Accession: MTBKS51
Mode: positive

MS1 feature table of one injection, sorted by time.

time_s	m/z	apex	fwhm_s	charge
1001	749.539	6.4e1	4	1
1001	555.575	4.5e1	6	-
1001	661.628	4.1e1	4	-
1001	427.396	3.7e1	4	-
1002	574.523	9.5e1	6	-
1002	397.338	8.5e1	22	-
1002	540.444	7.9e1	16	-
1002	377.310	5.3e1	6	-
1002	291.256	5.0e1	6	-
1002	675.515	4.9e1	4	-
1002	666.689	4.3e1	3	-
1002	422.356	1.0e2	5	-
1002	684.585	9.7e1	14	-
1002	501.407	7.8e1	9	-
1002	798.604	7.4e1	3	-
1002	442.361	5.6e1	5	-
1002	367.315	5.5e1	4	-
1002	215.128	4.0e1	11	-
1003	394.323	1.2e2	3	-
1003	783.581	1.1e2	5	-
1003	533.476	8.4e1	15	-
1003	646.619	8.3e1	5	-
1003	515.422	7.5e1	12	-
1003	672.535	5.8e1	3	-
1003	354.290	5.7e1	8	-
1003	681.566	4.4e1	3	-
1003	579.454	3.3e1	3	-
1003	636.629	1.1e2	5	-
1003	449.381	9.0e1	9	-
1003	451.395	8.1e1	6	-
1003	717.566	4.6e1	5	-
1003	426.388	4.2e1	4	-
1003	789.597	3.7e1	3	-
1003	665.452	3.3e1	5	-
1004	605.561	1.1e2	8	-
1004	451.401	9.3e1	4	-
1004	558.481	8.5e1	2	-
1004	425.374	8.1e1	23	-
1004	657.533	8.0e1	5	-
1004	540.544	7.6e1	13	-
